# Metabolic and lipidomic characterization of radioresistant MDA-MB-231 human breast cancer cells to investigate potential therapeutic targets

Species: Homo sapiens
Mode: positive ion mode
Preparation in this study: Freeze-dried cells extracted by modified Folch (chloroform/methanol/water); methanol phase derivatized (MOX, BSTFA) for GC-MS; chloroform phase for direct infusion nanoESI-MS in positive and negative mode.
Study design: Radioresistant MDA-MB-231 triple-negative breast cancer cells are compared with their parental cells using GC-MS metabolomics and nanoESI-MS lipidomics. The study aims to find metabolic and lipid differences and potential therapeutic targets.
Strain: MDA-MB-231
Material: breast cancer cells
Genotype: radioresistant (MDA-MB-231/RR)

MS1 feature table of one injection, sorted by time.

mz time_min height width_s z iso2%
769.5 0.07 1.6e4 1 - -
670.6 0.07 1.6e4 2 - -
1027.5 0.07 1.6e4 1 - -
754.4 0.07 1.6e4 5 - -
764.3 0.07 1.5e4 2 - -
840.4 0.07 1.5e4 2 - -
770.2 0.07 1.5e4 1 - -
1045.1 0.07 1.5e4 3 - -
894.1 0.07 1.4e4 1 - -
1065.2 0.07 1.3e4 1 - -
815.4 0.07 2.4e4 6 - -
706.7 0.07 2.0e4 1 - -
580.3 0.07 1.9e4 1 - -
600.9 0.07 1.7e4 1 - -
1169.8 0.07 1.6e4 1 - -
748.8 0.07 1.5e4 2 - -
1069.5 0.07 1.5e4 1 - -
752.3 0.07 1.4e4 1 - -
597.2 0.07 1.4e4 3 - -
598.7 0.07 1.4e4 3 - -
644.8 0.07 1.3e4 1 - -
1073.1 0.07 1.2e4 1 - -
1168.3 0.07 2.2e4 4 1 -
780.6 0.07 1.9e4 7 - -
806.7 0.07 1.8e4 1 - -
1041.4 0.07 1.7e4 2 - -
773.4 0.07 1.6e4 2 - -
1059.4 0.07 1.3e4 1 - -
537.3 0.07 1.2e4 2 - -
734.3 0.07 2.6e4 2 - -
1035.1 0.07 2.6e4 2 - -
811.6 0.07 2.4e4 5 - -
719.0 0.07 2.3e4 3 - -
1072.4 0.07 2.0e4 6 - -
632.4 0.07 1.9e4 2 - -
827.6 0.07 1.7e4 1 - -
639.3 0.07 1.7e4 2 - -
1034.0 0.07 1.7e4 1 - -
668.4 0.07 1.4e4 2 - -
754.7 0.07 1.4e4 1 - -
550.7 0.07 1.4e4 4 - -
680.1 0.07 1.3e4 3 - -
772.2 0.07 1.3e4 1 - -
1062.1 0.07 1.3e4 2 - -
617.0 0.08 2.6e4 3 - -
703.5 0.08 2.4e4 5 - -
806.7 0.08 1.9e4 6 - -
1007.1 0.08 1.7e4 3 - -
523.2 0.08 1.7e4 9 - -
767.5 0.08 1.6e4 1 - -
622.4 0.08 1.5e4 6 - -
1085.7 0.08 1.4e4 1 - -
565.4 0.08 1.4e4 1 - -
585.9 0.08 1.3e4 1 - -
838.4 0.08 1.3e4 3 - -
838.1 0.08 1.3e4 1 - -
575.1 0.08 1.3e4 1 - -
733.7 0.08 2.3e4 1 - -
776.8 0.08 2.3e4 5 - -
684.9 0.08 2.3e4 3 - -
706.5 0.08 2.2e4 8 - -
703.9 0.08 1.6e4 5 - -
983.4 0.08 1.6e4 1 - -
722.3 0.08 1.5e4 2 - -
911.6 0.08 1.5e4 1 - -
623.5 0.08 1.5e4 3 - -
599.9 0.08 1.4e4 1 - -
626.9 0.08 2.1e4 2 - -
791.0 0.08 2.1e4 3 - -
584.4 0.08 1.7e4 3 - -
1056.5 0.08 1.6e4 1 - -
1058.3 0.08 1.6e4 2 - -
850.4 0.08 1.5e4 4 - -
647.0 0.08 1.5e4 3 - -
843.3 0.08 1.5e4 1 - -
1054.2 0.08 1.5e4 1 - -
837.4 0.08 1.5e4 2 - -
618.5 0.08 1.4e4 1 - -
621.0 0.08 1.4e4 2 - -
1089.7 0.08 1.3e4 1 - -
842.5 0.08 1.3e4 1 - -
790.2 0.08 2.4e4 4 1 -
810.6 0.08 2.1e4 4 - -
615.3 0.08 2.1e4 3 - -
730.6 0.08 1.8e4 3 - -
522.9 0.08 1.8e4 5 - -
1043.9 0.08 1.7e4 3 - -
836.0 0.08 1.6e4 2 - -
533.2 0.08 1.6e4 4 - -
582.9 0.08 1.5e4 7 - -
1070.8 0.08 1.5e4 2 - -
645.2 0.08 1.3e4 1 - -
701.6 0.08 1.3e4 2 - -
748.4 0.08 2.2e4 7 - -
824.8 0.08 2.0e4 4 - -
1033.2 0.08 1.9e4 5 - -
1058.6 0.08 1.5e4 1 - -
613.7 0.08 1.4e4 5 - -
1069.1 0.08 1.4e4 3 - -
1007.6 0.08 1.4e4 2 - -
706.1 0.08 1.2e4 1 - -
687.1 0.09 2.4e4 6 - -
614.7 0.09 2.1e4 4 - -
704.4 0.09 2.0e4 9 - -
1042.4 0.09 1.9e4 1 - -
777.1 0.09 1.8e4 1 - -
606.7 0.09 1.7e4 4 - -
600.7 0.09 1.6e4 4 - -
898.0 0.09 1.6e4 2 - -
616.4 0.09 1.5e4 4 - -
778.0 0.09 1.5e4 4 - -
829.5 0.09 1.5e4 2 - -
894.4 0.09 1.5e4 1 - -
1026.9 0.09 1.4e4 3 - -
632.9 0.09 1.3e4 3 - -
637.4 0.09 1.3e4 1 - -
764.4 0.09 1.2e4 1 - -
1104.0 0.09 2.4e4 1 - -
595.6 0.09 2.1e4 3 - -
744.4 0.09 1.9e4 5 - -
837.0 0.09 1.6e4 2 - -
587.1 0.09 1.4e4 3 - -
781.4 0.09 1.3e4 2 - -
735.3 0.09 1.2e4 1 - -
1040.8 0.09 1.2e4 1 - -
814.3 0.09 2.5e4 4 - -
985.5 0.09 2.4e4 1 - -
822.8 0.09 2.2e4 7 - -
576.8 0.09 2.0e4 4 - -
564.1 0.09 1.9e4 6 - -
794.3 0.09 1.9e4 6 - -
627.4 0.09 1.8e4 1 - -
816.2 0.09 1.8e4 1 - -
575.8 0.09 1.7e4 1 - -
1082.5 0.09 1.5e4 1 - -
644.2 0.09 1.5e4 3 - -
826.8 0.09 1.5e4 2 - -
1156.0 0.09 1.5e4 1 - -
793.8 0.09 1.4e4 2 - -
773.7 0.09 2.1e4 3 - -
809.3 0.09 2.0e4 3 - -
742.3 0.09 1.7e4 1 - -
920.4 0.09 1.7e4 3 - -
783.2 0.09 1.6e4 2 - -
724.3 0.09 1.6e4 1 - -
777.4 0.09 1.5e4 3 - -
782.1 0.09 1.4e4 1 - -
613.0 0.09 2.6e4 9 - -
746.8 0.09 2.5e4 1 - -
718.3 0.09 2.4e4 4 - -
633.1 0.09 2.1e4 2 - -
686.7 0.09 2.0e4 7 - -
688.3 0.09 1.9e4 5 - -
1028.9 0.09 1.8e4 5 - -
480.5 0.09 1.7e4 3 - -
693.6 0.09 1.3e4 1 - -
654.1 0.09 1.3e4 1 - -
822.2 0.10 2.0e4 6 - -
484.8 0.10 2.0e4 3 - -
750.2 0.10 1.4e4 3 - -
585.7 0.10 1.4e4 1 - -
1015.2 0.10 1.4e4 2 - -
919.9 0.10 1.2e4 1 - -
799.2 0.10 2.6e4 4 - -
685.7 0.10 2.5e4 0 - -
670.8 0.10 1.7e4 11 - -
705.5 0.10 1.7e4 3 - -
843.5 0.10 1.6e4 2 - -
1071.8 0.10 1.5e4 6 - -
1008.3 0.10 1.4e4 1 - -
840.9 0.10 1.4e4 3 - -
848.4 0.10 1.4e4 1 - -
645.1 0.10 1.2e4 1 - -
848.8 0.10 1.2e4 1 - -
1013.9 0.10 2.4e4 4 1 -
833.7 0.10 2.3e4 6 - -
1168.3 0.10 2.2e4 7 - -
986.3 0.10 2.2e4 8 - -
834.6 0.10 2.0e4 5 - -
702.4 0.10 1.9e4 5 - -
607.5 0.10 1.9e4 1 - -
943.8 0.10 1.7e4 2 - -
702.8 0.10 1.6e4 4 - -
842.2 0.10 1.4e4 1 - -
600.4 0.10 1.4e4 1 - -
945.8 0.10 1.4e4 2 - -
752.5 0.10 1.4e4 1 - -
461.9 0.10 1.3e4 1 - -
584.0 0.10 1.3e4 2 - -
930.5 0.10 1.3e4 1 - -
1083.6 0.10 2.0e4 1 1 -
829.1 0.10 1.7e4 2 - -
753.3 0.10 1.6e4 2 - -
1056.8 0.10 1.6e4 1 - -
1042.1 0.10 1.5e4 4 - -
766.3 0.10 1.5e4 6 - -
1027.1 0.10 1.4e4 2 - -
633.5 0.10 1.4e4 1 - -
906.2 0.10 1.3e4 3 - -
576.4 0.11 2.4e4 3 - -
